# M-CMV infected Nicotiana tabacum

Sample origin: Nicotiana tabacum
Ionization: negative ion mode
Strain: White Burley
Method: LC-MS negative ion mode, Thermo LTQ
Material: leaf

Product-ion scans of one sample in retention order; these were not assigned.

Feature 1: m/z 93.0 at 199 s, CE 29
73.9:1 92.7:100

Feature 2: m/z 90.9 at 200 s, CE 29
58.9:1 61.0:1 70.9:1 71.9:1 90.8:100

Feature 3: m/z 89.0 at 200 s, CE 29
75.9:1 88.7:100

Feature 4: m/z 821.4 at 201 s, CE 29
666.4:3 698.2:100 699.3:6 789.3:3

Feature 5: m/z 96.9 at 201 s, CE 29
52.8:4 96.8:100

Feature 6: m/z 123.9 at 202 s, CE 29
59.8:3 61.8:100 79.1:11 79.7:79 90.8:7 91.8:2 104.1:3 105.0:7 123.9:42

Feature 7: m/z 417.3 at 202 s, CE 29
124.9:13 173.0:81 174.1:6 186.9:100 188.1:8 247.0:93 248.1:12 261.1:97 262.2:11 399.3:3

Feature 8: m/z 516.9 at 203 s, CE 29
271.2:3 337.4:3 355.1:2 401.3:3 435.4:2 440.7:2 461.4:2 472.7:44 473.3:100 480.0:5 481.5:3 485.6:2 498.4:5 499.4:8 506.6:3

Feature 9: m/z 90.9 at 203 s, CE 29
89.8:5 90.9:100

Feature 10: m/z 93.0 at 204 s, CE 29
90.0:1 92.8:100

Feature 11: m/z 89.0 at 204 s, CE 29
70.9:1 74.9:1 88.7:100

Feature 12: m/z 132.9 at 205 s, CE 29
86.9:1 88.0:1 88.9:1 114.7:14 132.9:100

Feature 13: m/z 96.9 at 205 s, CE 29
52.8:4 96.8:100

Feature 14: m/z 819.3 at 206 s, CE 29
257.1:4 301.1:9 337.1:3 517.3:100 518.2:14 696.2:6 743.5:3 775.4:12 776.5:5 787.4:23 788.5:5 801.3:2

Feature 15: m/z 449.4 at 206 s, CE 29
239.0:19 240.8:100 241.9:6 257.0:72 258.0:4 259.1:2

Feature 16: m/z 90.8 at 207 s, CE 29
59.0:1 75.9:1 88.9:1 90.6:100

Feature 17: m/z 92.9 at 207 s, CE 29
91.9:6 92.9:100

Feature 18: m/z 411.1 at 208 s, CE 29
130.8:4 142.9:9 146.9:2 149.0:19 161.0:63 189.0:8 203.0:6 220.8:100

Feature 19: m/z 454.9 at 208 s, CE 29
160.5:3 163.1:2 198.2:2 199.1:4 251.1:4 258.9:3 262.2:2 267.0:3 313.4:2 323.0:5 337.1:3 340.2:14 357.3:5 363.2:2 377.0:2 391.5:2 393.2:2 395.1:100 407.1:2 411.2:17 413.3:12 437.2:4 438.1:4

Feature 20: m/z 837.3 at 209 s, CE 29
654.2:4 656.3:3 686.3:100 714.3:5 805.4:2 819.2:7

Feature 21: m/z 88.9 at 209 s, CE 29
58.9:1 88.8:100

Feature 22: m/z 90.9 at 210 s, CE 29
90.7:100

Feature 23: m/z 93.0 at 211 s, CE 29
91.8:5 92.8:100

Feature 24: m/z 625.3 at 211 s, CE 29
397.1:23 415.2:4 607.2:100

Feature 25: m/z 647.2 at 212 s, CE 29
603.3:100 629.4:4

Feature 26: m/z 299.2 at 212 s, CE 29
94.9:3 96.9:11 120.9:4 137.0:5 139.1:11 142.9:33 144.0:3 149.1:22 155.0:17 157.1:4 165.0:24 169.1:4 181.1:38 183.0:91 184.2:9 193.0:15 199.0:6 201.1:100 202.0:11 211.0:18 219.0:28 220.2:7 230.1:4 237.1:3 263.2:69 264.1:10 281.1:41 282.2:10

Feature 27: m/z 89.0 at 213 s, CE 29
87.8:6 88.8:100

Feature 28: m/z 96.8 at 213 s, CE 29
52.7:4 96.7:100

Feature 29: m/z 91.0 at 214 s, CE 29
60.9:1 90.7:100

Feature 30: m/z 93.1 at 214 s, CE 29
90.1:1 92.7:100

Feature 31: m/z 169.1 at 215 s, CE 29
124.9:100 125.9:6 168.8:17

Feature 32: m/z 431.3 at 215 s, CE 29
124.9:5 186.9:87 188.0:8 261.1:100 262.3:12 412.3:2

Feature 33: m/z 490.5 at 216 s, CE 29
356.3:3 373.6:4 374.3:50 375.3:100 376.3:21 446.4:8 447.5:2 472.3:18 473.3:6

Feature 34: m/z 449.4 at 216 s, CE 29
139.0:3 172.9:5 198.9:4 239.0:16 240.9:100 241.9:11 249.1:3 257.0:32 258.1:6 259.1:9 267.2:2 275.0:12 331.2:3 332.2:5

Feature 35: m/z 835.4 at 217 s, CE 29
712.4:3 771.4:21 772.3:9 802.7:8 803.4:100 804.5:39

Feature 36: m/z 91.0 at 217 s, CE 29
58.9:1 90.8:100

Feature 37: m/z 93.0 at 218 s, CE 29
60.9:1 61.9:1 92.8:100

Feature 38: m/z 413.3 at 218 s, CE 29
353.2:100 371.2:3

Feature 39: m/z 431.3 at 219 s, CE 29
125.0:6 187.0:84 188.1:6 261.0:100 262.1:12

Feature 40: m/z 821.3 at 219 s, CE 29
517.3:7 666.4:5 686.4:2 698.3:100 789.4:27 790.4:2 803.3:7

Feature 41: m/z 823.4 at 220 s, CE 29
517.3:5 666.4:2 667.4:3 698.3:100 699.4:87 700.3:13 789.4:19 790.4:11 791.5:3 803.3:6 804.3:7

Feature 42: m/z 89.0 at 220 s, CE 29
88.0:8 88.8:100

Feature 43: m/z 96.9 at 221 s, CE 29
52.8:4 96.9:100

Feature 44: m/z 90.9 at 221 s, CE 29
70.9:1 90.8:100

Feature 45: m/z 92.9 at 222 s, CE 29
61.0:1 72.9:1 92.8:100

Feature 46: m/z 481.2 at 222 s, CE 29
172.9:9 307.2:5 449.1:100 450.1:16

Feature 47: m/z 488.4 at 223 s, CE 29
214.1:5 372.3:32 373.3:100 374.3:17 444.4:5 445.4:3 451.3:2 469.2:2 470.4:19 471.5:4

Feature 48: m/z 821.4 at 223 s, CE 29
657.2:7 666.3:4 698.3:100 699.4:27 744.4:2 771.5:4 772.5:2 788.3:2 789.3:5 803.3:31 804.5:12

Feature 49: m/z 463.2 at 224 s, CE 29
209.1:38 253.1:6 445.1:100

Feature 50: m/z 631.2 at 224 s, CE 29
587.2:100

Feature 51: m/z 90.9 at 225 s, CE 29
72.9:1 90.7:100
